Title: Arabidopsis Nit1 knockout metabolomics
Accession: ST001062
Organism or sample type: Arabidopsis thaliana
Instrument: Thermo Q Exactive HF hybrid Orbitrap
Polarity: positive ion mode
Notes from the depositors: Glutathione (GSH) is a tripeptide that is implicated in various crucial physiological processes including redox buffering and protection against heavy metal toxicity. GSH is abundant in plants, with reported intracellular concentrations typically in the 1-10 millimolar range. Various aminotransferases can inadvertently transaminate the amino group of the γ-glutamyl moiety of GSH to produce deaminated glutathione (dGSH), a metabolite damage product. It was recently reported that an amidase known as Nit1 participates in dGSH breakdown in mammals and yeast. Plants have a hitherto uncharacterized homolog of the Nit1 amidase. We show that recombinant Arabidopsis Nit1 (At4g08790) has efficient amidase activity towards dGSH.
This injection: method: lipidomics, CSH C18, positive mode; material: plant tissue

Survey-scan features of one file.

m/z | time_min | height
300.1449 | 4.89 | 9.7e5
200.0740 | 4.89 | 7.3e5
429.3734 | 4.89 | 6.0e5
281.1654 | 4.89 | 5.9e5
187.0578 | 4.89 | 5.2e5
786.5731 | 4.90 | 1.5e6
765.6186 | 4.92 | 7.7e5
160.0759 | 4.92 | 5.9e5
392.7784 | 4.92 | 5.1e5
771.5154 | 4.92 | 4.7e6
808.5934 | 4.92 | 3.2e6
404.7783 | 4.92 | 2.3e6
747.6084 | 4.92 | 1.6e6
794.5904 | 4.92 | 1.4e6
784.5487 | 4.92 | 7.8e5
813.5500 | 4.92 | 7.0e5
386.3419 | 4.92 | 5.3e5
903.5637 | 4.93 | 1.4e6
775.5343 | 4.93 | 9.8e5
572.5255 | 4.93 | 9.7e5
972.6637 | 4.93 | 6.5e5
808.5499 | 4.94 | 2.8e6
563.5039 | 4.94 | 2.6e6
752.5459 | 4.94 | 2.1e6
728.5245 | 4.94 | 1.5e6
740.5229 | 4.94 | 7.6e5
764.3430 | 4.94 | 1.0e6
125.0000 | 4.94 | 6.9e5
752.8627 | 4.95 | 1.0e6
184.0735 | 4.97 | 3.6e6
776.3569 | 4.97 | 1.5e6
758.2098 | 4.97 | 1.4e6
217.0889 | 4.97 | 1.2e6
759.9581 | 4.97 | 8.9e5
311.2583 | 4.97 | 1.9e6
763.5822 | 4.99 | 8.8e5
263.2372 | 4.99 | 8.0e5
593.5146 | 5.00 | 2.2e6
233.6575 | 5.00 | 1.1e6
233.6646 | 5.00 | 6.9e5
